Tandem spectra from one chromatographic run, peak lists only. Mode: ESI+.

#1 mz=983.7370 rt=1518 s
983.7354 100
981.6993 4
309.2794 1
701.4805 1
727.4925 1
773.4974 1

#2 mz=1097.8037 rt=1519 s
1097.8041 100
815.5489 8
816.5521 4
887.5709 2
901.5855 1
817.5537 1
771.5190 1
888.5739 1
902.5910 1

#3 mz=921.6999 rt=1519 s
921.7007 100
639.4445 1

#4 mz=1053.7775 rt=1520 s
1053.7797 100
771.5244 4
772.5270 2
843.5459 1
844.5495 1
857.5588 1

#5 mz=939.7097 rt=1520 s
939.7114 100
937.6740 2
309.2785 1

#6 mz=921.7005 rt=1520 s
921.7003 100
639.4436 1

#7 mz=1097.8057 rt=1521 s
1097.8047 100
815.5491 6
816.5523 3
887.5721 1
817.5541 1
888.5745 1
771.5203 1
901.5856 1

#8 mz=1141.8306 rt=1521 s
1141.8293 100
859.5740 9
860.5800 5
861.5780 1
931.6008 1
815.5524 1
932.5936 1
946.6200 1
945.6088 1
1071.7874 1
577.3179 1
1009.7552 1

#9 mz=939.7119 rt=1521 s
939.7108 100
937.6761 2
309.2790 1

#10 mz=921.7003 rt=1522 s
921.7001 100
639.4421 1

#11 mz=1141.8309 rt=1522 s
1141.8307 100
859.5758 8
860.5810 4
931.5952 1
861.5814 1
945.6102 1
932.5992 1
1071.7909 1
815.5406 1

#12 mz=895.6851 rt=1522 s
895.6841 100

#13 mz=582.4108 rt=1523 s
582.4108 100

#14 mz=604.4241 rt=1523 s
604.4237 100
569.4012 1
569.9045 1

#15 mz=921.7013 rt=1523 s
921.7004 100
639.4441 1
711.4642 1

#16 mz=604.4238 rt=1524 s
604.4234 100
569.4022 1

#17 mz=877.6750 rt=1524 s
877.6738 100
226.9517 1
90.9770 1

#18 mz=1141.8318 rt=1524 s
1141.8302 100
859.5752 9
860.5792 4
861.5809 1
931.5935 1
815.5458 1
932.6014 1
945.6151 1
577.3221 1
816.5574 1

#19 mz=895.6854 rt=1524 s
895.6854 100
265.9611 1
893.6531 1

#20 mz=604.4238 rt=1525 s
604.4241 100
309.2785 1

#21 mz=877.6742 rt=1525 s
877.6746 100
226.9527 1
362.9277 1
90.9766 1

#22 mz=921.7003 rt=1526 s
921.7005 100
639.4449 1

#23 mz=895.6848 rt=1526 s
895.6840 100
893.6493 3
226.9519 2
265.9631 1

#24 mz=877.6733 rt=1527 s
877.6738 100
226.9518 1
362.9269 1
90.9769 1

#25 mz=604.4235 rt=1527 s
604.4235 100

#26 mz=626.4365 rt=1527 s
626.4372 100
591.4143 2
591.9161 1
309.2797 1
592.4207 1

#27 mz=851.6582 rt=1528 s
851.6581 100
226.9519 1
265.9622 1

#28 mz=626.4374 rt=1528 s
626.4374 100
591.4152 1
309.2785 1
591.9169 1

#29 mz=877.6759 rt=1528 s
877.6744 100
226.9530 2
90.9765 1

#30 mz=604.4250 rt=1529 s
604.4243 100
309.2812 1

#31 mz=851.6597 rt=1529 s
851.6583 100
626.4366 2
265.9625 2
226.9517 2
626.9420 1
129.9876 1

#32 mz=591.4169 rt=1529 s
591.4162 100
589.4291 6
309.2796 3

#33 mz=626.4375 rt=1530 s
626.4377 100
309.2796 1

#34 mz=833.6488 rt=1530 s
833.6486 100
626.9373 5
226.9531 4
90.9766 2
626.4358 2
627.4409 2

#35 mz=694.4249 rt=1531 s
626.4376 100
626.9392 71
627.4404 30
627.9427 10
591.4150 5
591.9182 3

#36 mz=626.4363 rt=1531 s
626.4376 100
309.2799 1

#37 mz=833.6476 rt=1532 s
833.6470 100
626.9396 3
226.9527 3
627.4395 2
626.4368 2
90.9771 1
627.9406 1

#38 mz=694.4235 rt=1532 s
626.4382 100
626.9400 83
627.4409 34
627.9425 11

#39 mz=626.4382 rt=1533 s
626.4373 100
309.2791 1

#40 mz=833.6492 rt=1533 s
833.6492 100
226.9522 3
626.9391 2
627.4428 2
626.4368 1
90.9771 1
362.9264 1

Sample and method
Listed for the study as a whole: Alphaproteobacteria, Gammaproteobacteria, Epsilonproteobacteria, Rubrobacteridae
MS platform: maXis
Study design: Sixty difficult-to-grow marine and terrestrial bacterial strains from four phyla were cultivated and their intracellular metabolomes profiled by LC-MS/MS. The aim was to compare metabolic potential across strains and phyla and pre-select promising producers of novel natural products. The design has one extract per strain and no treatment groups.
Material: bacterial cells
Extract: acetone extract of biomass
Method: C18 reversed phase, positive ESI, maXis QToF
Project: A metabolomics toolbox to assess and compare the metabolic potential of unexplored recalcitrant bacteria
